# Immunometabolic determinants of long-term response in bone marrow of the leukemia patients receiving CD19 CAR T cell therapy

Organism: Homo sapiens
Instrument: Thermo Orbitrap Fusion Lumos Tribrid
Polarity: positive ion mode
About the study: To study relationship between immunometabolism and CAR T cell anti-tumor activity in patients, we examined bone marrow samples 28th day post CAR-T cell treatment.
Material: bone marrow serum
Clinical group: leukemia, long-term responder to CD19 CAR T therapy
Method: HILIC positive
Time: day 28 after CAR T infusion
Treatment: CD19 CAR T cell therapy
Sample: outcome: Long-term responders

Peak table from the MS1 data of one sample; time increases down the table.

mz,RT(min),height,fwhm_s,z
144.1019,7.62,2.1e5,4,-
362.9573,7.62,1.6e5,19,-
292.9599,7.63,9.5e5,12,-
271.0024,7.63,8.1e5,8,-
226.9880,7.63,5.8e5,17,-
282.9777,7.63,5.0e5,10,-
311.0092,7.63,2.8e5,12,-
245.1067,7.63,2.0e5,5,-
538.9683,7.63,1.8e5,4,-
244.9541,7.64,9.6e5,16,-
344.9845,7.64,5.4e5,18,-
176.1282,7.64,4.4e5,4,-
170.0246,7.64,3.5e5,5,-
122.0964,7.64,3.2e5,107,-
118.9715,7.64,3.0e5,16,-
322.9702,7.64,2.8e5,17,-
408.9600,7.64,2.6e5,11,-
426.9876,7.64,2.5e5,17,-
148.0427,7.64,2.3e5,5,-
490.9627,7.64,2.1e5,5,-
355.2454,7.64,1.9e5,22,-
178.2902,7.65,4.2e5,4,-
198.1101,7.65,3.7e5,4,-
246.9511,7.65,3.1e5,17,-
337.1048,7.65,1.5e5,26,-
245.9477,7.66,8.3e5,4,-
374.9626,7.66,5.2e5,11,-
431.9356,7.66,1.8e5,3,-
80.1310,7.67,1.5e6,10,-
267.9300,7.67,7.6e5,4,-
134.0188,7.67,5.1e5,4,-
298.0252,7.67,4.9e5,4,-
349.9327,7.67,4.2e5,4,-
261.1310,7.67,3.8e5,62,-
90.0549,7.67,2.7e5,4,-
144.0090,7.67,2.0e5,3,-
223.9659,7.67,1.8e5,4,-
203.9797,7.67,1.7e5,3,-
213.0110,7.68,2.7e5,2,-
191.0291,7.68,2.7e5,2,-
314.2384,7.68,1.9e5,28,-
231.0353,7.68,1.7e5,4,-
295.0141,7.68,1.7e5,2,-
117.0658,7.69,1.4e6,2,-
173.0784,7.69,9.1e5,38,-
341.2661,7.69,2.5e5,31,-
230.0377,7.70,2.8e5,5,-
243.0329,7.70,2.5e5,5,-
240.9672,7.70,1.6e5,18,-
161.0297,7.71,1.1e6,4,-
139.0478,7.71,6.9e5,4,-
104.0707,7.71,6.4e5,4,-
325.0359,7.71,4.1e5,4,-
273.1672,7.71,2.0e5,28,-
153.0635,7.72,1.9e5,22,-
97.0760,7.72,1.8e5,16,-
217.1047,7.73,1.5e6,31,-
81.0447,7.73,3.4e5,24,-
128.9535,7.74,1.1e6,12,-
241.1547,7.74,2.6e5,34,-
201.0733,7.74,1.6e5,27,-
327.2507,7.75,4.9e5,29,-
262.9817,7.75,4.6e5,20,-
280.9543,7.75,1.9e5,24,-
215.1254,7.75,1.6e5,25,-
125.1073,7.76,5.9e5,16,-
225.1211,7.77,1.0e6,4,1
74.0964,7.77,8.3e5,12,-
247.1030,7.77,2.5e5,4,-
140.0931,7.77,2.0e5,10,-
80.1310,7.80,1.3e6,4,-
186.1491,7.80,4.1e5,5,-
106.0862,7.80,3.3e5,15,-
83.0603,7.82,5.7e5,10,-
198.9953,7.82,2.3e5,2,-
180.9785,7.82,2.3e5,18,-
177.0135,7.82,1.9e5,4,-
80.9478,7.83,2.6e5,28,-
158.9640,7.83,2.2e5,25,-
128.9535,7.84,1.1e6,7,-
80.1310,7.85,1.2e6,5,-
106.0862,7.85,3.9e5,4,-
160.1332,7.85,3.4e5,4,-
294.1337,7.85,1.6e5,17,-
324.9215,7.85,1.6e5,10,-
220.1332,7.85,1.6e5,17,-
83.0604,7.87,6.3e5,3,-
202.2165,7.87,1.6e5,26,-
124.0869,7.88,4.9e5,19,-
144.9822,7.89,1.7e5,16,-
106.0862,7.89,4.0e5,3,-
104.1070,7.89,2.4e5,21,-
302.9397,7.89,1.9e5,10,-
198.0873,7.89,1.8e5,5,-
134.0185,7.90,2.5e5,2,-
306.0488,7.90,1.8e5,3,-
453.1615,7.91,6.8e5,4,1
761.3819,7.91,4.2e5,4,1
140.0019,7.91,4.0e5,21,-
266.0975,7.92,1.2e6,4,1
102.0911,7.92,8.5e5,3,-
172.1331,7.92,2.0e5,4,-
147.0029,7.92,2.0e5,27,-
298.0251,7.93,1.0e6,5,-
318.1912,7.93,8.5e5,4,-
216.0219,7.93,5.3e5,7,-
144.1019,7.93,3.4e5,5,-
178.2875,7.93,2.8e5,8,-
103.0389,7.94,1.7e6,2,-
125.0209,7.94,9.4e5,3,-
327.0516,7.94,7.3e5,5,-
200.0683,7.94,3.3e5,4,-
211.1052,7.94,2.7e5,5,-
258.0324,7.94,2.7e5,5,-
409.0547,7.94,2.4e5,3,-
218.9877,7.94,2.2e5,2,-
340.0354,7.94,2.0e5,5,-
245.0485,7.95,7.5e5,5,-
287.0591,7.95,6.6e5,3,-
369.0618,7.95,4.2e5,3,-
162.3959,7.95,3.9e5,3,-
189.1233,7.95,3.9e5,4,-
161.8286,7.95,3.1e5,4,-
345.1997,7.95,3.0e5,2,-
329.0699,7.95,3.0e5,3,-
159.9167,7.95,2.7e5,4,-
169.0583,7.95,2.0e5,5,-
212.9916,7.95,1.9e5,6,-
86.0600,7.96,9.4e5,6,-
85.0284,7.96,4.9e5,3,-
164.3528,7.96,2.0e5,3,-
114.0549,7.96,1.8e5,5,-
147.0764,7.97,6.9e5,5,-
135.0221,7.97,2.5e5,6,-
256.0143,7.97,1.5e5,5,-
162.1243,7.98,1.3e6,5,-
133.0736,7.99,9.2e5,2,-
398.1001,7.99,2.6e5,3,-
126.1364,8.00,1.5e6,6,1
162.1161,8.00,8.2e5,4,1
287.0704,8.00,7.2e5,4,-
247.1400,8.00,2.0e5,4,-
307.1103,8.01,1.5e6,3,-
263.1464,8.01,1.3e6,3,-
285.1283,8.01,7.7e5,2,-
114.0662,8.01,6.3e5,4,-
460.1616,8.01,2.8e5,2,-
438.1796,8.01,2.6e5,2,-
170.0326,8.01,2.5e5,4,-
440.1217,8.01,2.4e5,3,-
482.1434,8.01,2.1e5,2,-
210.0849,8.02,1.4e6,4,1
146.0924,8.02,5.5e5,5,-
258.0439,8.02,3.3e5,4,-
171.0764,8.02,2.3e5,5,-
369.0734,8.02,1.6e5,4,-
273.1674,8.02,1.5e5,29,-
106.0862,8.03,5.3e5,4,-
232.0670,8.03,2.2e5,4,-
233.9993,8.03,1.6e5,4,-
83.0603,8.04,6.7e5,10,-
74.0964,8.05,1.0e6,14,-
268.9985,8.06,1.6e6,9,1
244.9541,8.06,2.0e5,6,-
351.0012,8.06,1.7e5,8,-
172.1332,8.07,1.8e6,4,1
128.9535,8.07,4.8e5,4,-
262.9817,8.07,2.8e5,9,-
294.1339,8.07,2.1e5,29,-
83.0604,8.08,7.5e5,3,-
322.2953,8.08,1.6e5,28,-
180.9785,8.09,2.2e5,10,-
170.1004,8.09,1.6e5,8,-
650.2289,8.10,1.1e6,7,1
80.1310,8.10,1.1e6,3,-
144.1019,8.10,6.3e5,3,1
173.0785,8.10,5.6e5,28,1
655.1843,8.10,5.3e5,8,1
677.1659,8.10,3.0e5,7,1
80.9478,8.10,2.6e5,8,-
341.2663,8.10,1.8e5,13,-
162.9069,8.10,1.7e5,9,-
533.2548,8.10,1.7e5,29,-
126.1365,8.11,1.7e6,9,-
125.1073,8.11,8.7e5,13,1
313.2352,8.11,6.4e5,19,-
124.0869,8.11,5.7e5,3,-
118.1226,8.11,3.5e5,37,-
439.1600,8.11,2.2e5,4,1
202.1802,8.11,1.9e5,56,-
699.1480,8.11,1.7e5,6,1
217.1547,8.11,1.6e5,3,-
74.0964,8.12,1.2e6,24,-
158.1540,8.12,1.6e5,26,-
90.0549,8.13,5.8e5,5,-
140.0019,8.13,5.7e5,10,-
377.1664,8.13,1.9e5,50,-
122.0811,8.14,1.6e5,11,-
175.1077,8.15,8.1e5,4,-
219.0717,8.15,3.4e5,4,-
